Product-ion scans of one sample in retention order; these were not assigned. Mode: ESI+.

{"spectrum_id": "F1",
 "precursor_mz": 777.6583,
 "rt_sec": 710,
 "msms": [[157.1187, 4], [167.0521, 6], [203.1266, 3], [260.0964, 4], [299.0495, 4], [302.9659, 3], [311.2896, 5], [312.2956, 4], [336.1280, 4], [361.1769, 3], [497.3536, 8], [624.9703, 3], [775.5361, 5], [775.6470, 7], [777.6512, 100]]}

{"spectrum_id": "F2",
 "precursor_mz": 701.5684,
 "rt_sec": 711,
 "msms": [[133.0959, 3], [170.9595, 2], [217.1583, 2], [237.0917, 2], [273.2026, 2], [281.2522, 4], [295.0268, 2], [297.2803, 2], [301.0598, 3], [310.2916, 2], [311.2986, 6], [373.0071, 3], [403.2707, 2], [585.2926, 2], [604.4669, 3], [633.5729, 2], [682.6076, 2], [701.5699, 100]]}

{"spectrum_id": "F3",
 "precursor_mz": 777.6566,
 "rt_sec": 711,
 "msms": [[158.9684, 5], [167.0510, 6], [169.0487, 5], [247.0623, 7], [278.2222, 6], [283.2618, 6], [297.2640, 4], [309.1737, 5], [311.1092, 4], [311.2960, 7], [312.2976, 7], [355.1162, 5], [471.2582, 4], [581.0223, 5], [629.2846, 4], [646.9670, 5], [775.6340, 22], [777.6505, 100]]}

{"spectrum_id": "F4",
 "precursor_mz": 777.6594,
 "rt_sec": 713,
 "msms": [[136.0607, 9], [201.1665, 6], [240.0947, 7], [311.2967, 6], [312.3140, 9], [355.9922, 6], [360.2460, 7], [457.1974, 7], [486.9865, 8], [505.1687, 6], [527.1812, 5], [547.1399, 6], [598.2510, 6], [687.5186, 7], [690.0039, 6], [775.6427, 22], [777.6586, 100]]}

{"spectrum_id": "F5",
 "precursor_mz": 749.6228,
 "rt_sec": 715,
 "msms": [[121.0629, 4], [148.0318, 3], [255.0333, 4], [283.2620, 7], [284.0466, 3], [297.2783, 6], [304.9782, 3], [311.2892, 4], [312.2967, 3], [342.2867, 4], [508.9441, 3], [561.3304, 3], [680.0687, 4], [746.5171, 5], [746.5850, 7], [747.5231, 7], [747.6060, 7], [749.6277, 100]]}

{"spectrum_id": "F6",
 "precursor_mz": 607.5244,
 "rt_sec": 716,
 "msms": [[133.9703, 6], [140.0650, 4], [227.1939, 5], [260.9534, 4], [282.2769, 8], [284.2816, 5], [299.2941, 4], [309.2708, 7], [310.3229, 5], [329.2448, 6], [363.2934, 4], [565.5559, 4], [605.3870, 6], [605.5189, 17], [607.5232, 100]]}

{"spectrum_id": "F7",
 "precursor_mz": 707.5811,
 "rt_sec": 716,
 "msms": [[241.0473, 6], [255.2393, 6], [266.0162, 6], [298.9940, 6], [440.3406, 4], [467.0091, 5], [495.3047, 5], [551.3315, 6], [622.9644, 5], [663.4589, 8], [664.4617, 8], [693.3262, 5], [704.5715, 8], [704.6062, 13], [705.4849, 4], [705.6044, 19], [707.5770, 100]]}

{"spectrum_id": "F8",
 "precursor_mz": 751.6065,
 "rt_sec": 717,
 "msms": [[167.0533, 4], [205.0904, 6], [225.0690, 3], [283.2603, 3], [310.1194, 5], [322.0256, 4], [402.3094, 4], [453.2151, 4], [487.2257, 3], [515.0214, 4], [571.4893, 4], [705.5026, 8], [706.5115, 4], [710.9823, 4], [748.6573, 5], [749.5212, 4], [749.6263, 23], [751.6124, 100]]}

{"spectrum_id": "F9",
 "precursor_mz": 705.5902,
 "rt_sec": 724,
 "msms": [[156.9451, 18], [194.0229, 18], [223.0747, 16], [254.8964, 16], [260.8753, 16], [282.0197, 17], [283.2683, 100], [301.8590, 16], [311.2932, 49], [312.2997, 53], [313.2922, 16], [491.0003, 17], [495.2785, 18], [567.0478, 16], [620.3747, 16], [661.5173, 16], [703.5488, 22], [703.6093, 16]]}

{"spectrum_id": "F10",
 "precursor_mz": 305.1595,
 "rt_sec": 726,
 "msms": [[211.1153, 55], [212.2265, 52], [258.0870, 60], [261.0661, 100], [286.1243, 56], [303.1367, 83]]}

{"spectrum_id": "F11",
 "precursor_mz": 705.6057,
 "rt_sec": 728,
 "msms": [[165.9212, 15], [191.0284, 15], [195.1270, 18], [211.0940, 17], [232.9761, 16], [279.1306, 24], [283.2527, 100], [309.2752, 15], [311.2835, 82], [312.3001, 41], [327.0909, 17], [343.1577, 15], [360.0394, 15], [411.0597, 15], [540.2043, 21], [567.3130, 16], [638.2984, 15], [703.3378, 16]]}

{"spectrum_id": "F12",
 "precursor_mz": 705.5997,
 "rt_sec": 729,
 "msms": [[106.9688, 31], [238.9999, 32], [239.2260, 34], [283.2406, 32], [283.2655, 35], [284.2307, 31], [284.2697, 49], [285.2688, 39], [297.2723, 62], [311.3028, 100], [312.3003, 63], [346.1335, 35], [355.0451, 33], [371.0985, 34], [411.3381, 34], [415.1935, 37], [426.8126, 31], [645.5609, 38]]}

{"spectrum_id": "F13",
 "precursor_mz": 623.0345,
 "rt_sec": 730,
 "msms": [[125.9894, 12], [168.0013, 9], [269.9426, 6], [289.9439, 10], [331.9512, 12], [351.9585, 10], [373.9559, 8], [393.9701, 25], [395.9678, 7], [413.9849, 11], [415.9731, 26], [455.9868, 24], [475.9961, 21], [477.9895, 32], [540.0055, 100], [558.0185, 23], [559.0223, 9], [623.0314, 92]]}

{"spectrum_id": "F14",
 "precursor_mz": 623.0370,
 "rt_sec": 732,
 "msms": [[204.9729, 6], [287.9477, 8], [289.9411, 6], [329.9587, 5], [331.9548, 11], [351.9634, 10], [373.9601, 7], [393.9719, 23], [413.9705, 13], [415.9668, 15], [455.9820, 16], [457.9771, 8], [475.9925, 25], [477.9842, 31], [494.0043, 8], [540.0015, 100], [541.0051, 14], [558.0104, 33]]}

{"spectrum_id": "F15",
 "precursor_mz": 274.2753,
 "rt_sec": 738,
 "msms": [[102.0905, 35], [148.0835, 31], [150.0727, 14], [169.9639, 24], [174.0820, 19], [175.0802, 14], [179.9299, 15], [189.1164, 18], [228.0941, 18], [230.1395, 47], [231.1378, 34], [254.2369, 28], [256.2614, 100], [272.1520, 22], [272.2580, 14]]}

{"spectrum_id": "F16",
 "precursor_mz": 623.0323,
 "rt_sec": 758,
 "msms": [[287.9518, 4], [289.9448, 6], [309.9520, 5], [331.9541, 9], [333.9532, 4], [351.9604, 8], [353.9572, 4], [393.9729, 20], [413.9788, 12], [415.9742, 15], [455.9883, 19], [457.9879, 7], [475.9977, 22], [477.9912, 38], [540.0076, 100], [541.0100, 13], [558.0193, 33], [623.0333, 92]]}

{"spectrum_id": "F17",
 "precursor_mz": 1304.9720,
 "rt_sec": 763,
 "msms": [[201.0426, 11], [406.9218, 10], [582.0188, 27], [602.0377, 20], [603.0350, 13], [622.0266, 19], [636.7240, 10], [639.9448, 11], [663.9578, 11], [681.9600, 23], [683.9576, 36], [685.9573, 23], [701.9660, 100], [702.9461, 20], [702.9782, 19], [703.9482, 53], [705.9825, 13], [711.9571, 25]]}

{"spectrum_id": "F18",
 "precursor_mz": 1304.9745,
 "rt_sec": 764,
 "msms": [[250.9438, 6], [582.0104, 24], [622.0278, 10], [637.9523, 8], [647.9520, 6], [681.9501, 14], [683.9429, 25], [685.9578, 15], [686.9705, 8], [701.9580, 100], [702.9547, 8], [703.9595, 46], [704.9443, 8], [705.9769, 11], [711.9492, 15], [724.9730, 12], [1087.2231, 6], [1298.5449, 6]]}

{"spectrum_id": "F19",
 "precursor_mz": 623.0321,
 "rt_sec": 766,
 "msms": [[287.9483, 5], [289.9438, 8], [331.9543, 13], [351.9606, 9], [353.9542, 6], [373.9648, 5], [393.9713, 25], [413.9766, 16], [415.9726, 14], [455.9872, 22], [457.9811, 8], [475.9924, 24], [477.9884, 40], [478.9839, 5], [540.0059, 100], [541.0086, 12], [558.0153, 37], [623.0312, 85]]}

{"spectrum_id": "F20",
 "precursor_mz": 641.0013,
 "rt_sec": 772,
 "msms": [[185.0514, 13], [206.9287, 13], [260.8873, 15], [356.9561, 11], [373.9587, 12], [408.0634, 13], [428.8752, 13], [442.2994, 11], [456.0077, 21], [478.9743, 11], [514.7280, 19], [518.0193, 19], [558.8541, 13], [582.0101, 11], [602.0259, 100], [603.0234, 20], [622.0384, 42], [637.9689, 12]]}

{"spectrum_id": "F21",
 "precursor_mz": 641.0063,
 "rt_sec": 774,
 "msms": [[103.9898, 25], [197.0450, 16], [279.0133, 15], [292.9251, 26], [431.7494, 20], [453.8221, 19], [465.8219, 17], [495.3015, 22], [504.7163, 18], [511.8722, 21], [540.0145, 41], [542.5056, 18], [545.3141, 20], [556.9414, 23], [602.0277, 100], [604.0268, 19], [622.0405, 47], [641.0118, 35]]}

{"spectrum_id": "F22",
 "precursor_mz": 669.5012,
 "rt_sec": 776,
 "msms": [[266.9131, 4], [289.9419, 4], [320.3152, 5], [331.9561, 4], [374.7949, 4], [393.9825, 4], [428.2774, 4], [518.0085, 5], [519.9949, 10], [528.4670, 6], [540.0159, 12], [541.0073, 4], [542.0015, 6], [558.0225, 5], [568.6890, 4], [602.0212, 21], [622.0298, 100], [623.0291, 17]]}

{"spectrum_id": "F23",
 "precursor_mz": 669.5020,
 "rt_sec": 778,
 "msms": [[137.0423, 4], [154.9909, 3], [167.0208, 3], [257.0412, 3], [303.0924, 4], [370.7834, 3], [436.9126, 3], [462.8423, 4], [477.9830, 9], [540.0336, 6], [549.9235, 4], [558.3586, 4], [602.0192, 14], [603.6799, 3], [622.0267, 100], [623.0349, 22], [624.0359, 7], [640.9970, 4]]}

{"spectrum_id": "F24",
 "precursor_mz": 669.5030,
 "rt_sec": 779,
 "msms": [[304.2169, 5], [421.0302, 4], [424.7924, 3], [428.8857, 3], [454.8159, 3], [477.9898, 4], [487.0969, 4], [509.8167, 4], [539.7745, 4], [549.7701, 3], [550.7531, 3], [554.7626, 6], [571.8701, 3], [602.0198, 15], [622.0265, 100], [623.0288, 12], [624.0273, 3], [640.9893, 5]]}

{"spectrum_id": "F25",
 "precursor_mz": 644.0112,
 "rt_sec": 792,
 "msms": [[102.9710, 10], [247.9958, 6], [248.9854, 6], [267.0367, 6], [312.0065, 8], [321.0630, 7], [351.9566, 6], [372.1996, 5], [394.8883, 6], [484.6868, 6], [488.9431, 6], [516.8977, 6], [561.9838, 6], [602.0373, 17], [602.9935, 6], [603.0292, 8], [622.0283, 8], [644.0159, 100]]}

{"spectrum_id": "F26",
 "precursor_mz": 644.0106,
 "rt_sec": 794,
 "msms": [[145.0244, 13], [151.9312, 7], [277.0085, 6], [332.0008, 9], [336.9469, 8], [393.9556, 9], [418.7843, 6], [428.3186, 8], [434.9292, 6], [443.9410, 11], [451.9916, 7], [456.9811, 6], [582.0219, 9], [599.9631, 7], [602.0304, 30], [617.9715, 7], [619.9540, 8], [644.0161, 100]]}

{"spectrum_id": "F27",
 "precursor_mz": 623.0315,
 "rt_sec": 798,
 "msms": [[287.9478, 4], [289.9425, 8], [331.9529, 12], [351.9599, 11], [353.9530, 5], [373.9666, 4], [393.9703, 24], [395.9661, 5], [413.9754, 15], [415.9712, 13], [455.9865, 21], [457.9836, 7], [475.9930, 23], [477.9898, 40], [540.0058, 100], [541.0076, 10], [558.0168, 32], [623.0315, 80]]}

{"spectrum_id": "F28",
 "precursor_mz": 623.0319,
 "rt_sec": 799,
 "msms": [[289.9426, 7], [290.9289, 4], [331.9546, 12], [351.9589, 7], [353.9552, 5], [393.9710, 25], [395.9667, 5], [413.9763, 15], [415.9726, 15], [455.9886, 21], [457.9839, 7], [475.9945, 23], [477.9892, 40], [478.9848, 5], [540.0067, 100], [541.0087, 11], [558.0165, 32], [623.0319, 87]]}

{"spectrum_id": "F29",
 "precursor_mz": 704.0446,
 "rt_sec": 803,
 "msms": [[186.0433, 5], [207.0377, 9], [252.9415, 6], [259.0562, 6], [280.0864, 5], [359.0440, 6], [448.9927, 5], [462.9055, 7], [477.9675, 5], [491.7922, 5], [509.8676, 5], [602.0237, 14], [622.0320, 14], [624.0515, 7], [644.0115, 100], [645.0191, 7], [677.1890, 5], [685.7270, 5]]}

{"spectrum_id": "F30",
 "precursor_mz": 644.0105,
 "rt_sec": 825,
 "msms": [[192.9465, 6], [245.0836, 7], [270.9429, 7], [303.1165, 6], [347.0287, 6], [348.8616, 5], [371.9788, 5], [414.8121, 5], [521.9822, 6], [541.9978, 6], [559.9422, 5], [561.9928, 5], [602.0133, 13], [602.0409, 10], [603.0402, 10], [604.0304, 7], [617.9576, 5], [644.0147, 100]]}

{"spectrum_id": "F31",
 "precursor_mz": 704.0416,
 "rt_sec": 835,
 "msms": [[352.0238, 6], [366.9692, 6], [372.9057, 6], [400.0772, 7], [415.9709, 6], [416.7911, 7], [490.0711, 6], [497.9802, 10], [572.7573, 7], [600.9758, 7], [602.0182, 8], [602.0507, 9], [638.4084, 6], [644.0107, 100], [644.9846, 6], [645.0157, 9], [646.0271, 6], [685.9743, 12]]}

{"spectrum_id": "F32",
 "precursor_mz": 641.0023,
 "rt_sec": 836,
 "msms": [[206.0279, 10], [394.9644, 13], [449.1010, 11], [455.9775, 11], [456.0090, 10], [472.0549, 9], [492.9297, 9], [527.8030, 9], [539.9986, 14], [580.6686, 9], [582.0244, 15], [602.0255, 100], [603.0242, 14], [623.9937, 10]]}

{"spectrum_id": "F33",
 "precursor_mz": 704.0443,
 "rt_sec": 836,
 "msms": [[171.0023, 6], [204.0650, 6], [403.9588, 5], [431.1451, 6], [449.1194, 5], [516.9815, 5], [518.0005, 8], [537.9703, 5], [566.6953, 5], [602.0218, 23], [643.9498, 4], [644.0118, 100], [645.0193, 12], [646.0096, 4], [677.9842, 7], [678.7668, 6]]}

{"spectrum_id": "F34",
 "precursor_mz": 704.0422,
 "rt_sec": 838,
 "msms": [[208.0531, 6], [223.0630, 5], [300.0605, 5], [386.8952, 5], [414.9486, 5], [416.8277, 5], [479.0080, 6], [480.9681, 5], [517.9870, 7], [522.7820, 6], [539.9998, 5], [575.9640, 6], [602.0185, 29], [622.0366, 5], [644.0114, 100], [645.0157, 23], [646.0248, 6], [656.0420, 5]]}

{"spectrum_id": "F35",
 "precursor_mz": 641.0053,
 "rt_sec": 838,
 "msms": [[229.0395, 18], [309.9743, 12], [339.0837, 23], [375.1067, 12], [381.9743, 18], [443.9604, 13], [455.9856, 18], [463.0142, 12], [540.9926, 14], [602.0271, 100], [602.2499, 11], [603.0280, 28], [616.9009, 16], [641.0037, 16]]}

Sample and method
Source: Actinomycetes
Preparation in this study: Actinomycete culture extracts (ethyl acetate, DCM/MeOH and other fractions); UltiMate 3000 UPLC with Bruker Maxis Q-TOF, ESI.
Title: T ISH SEVEN STRAIN MODELLING
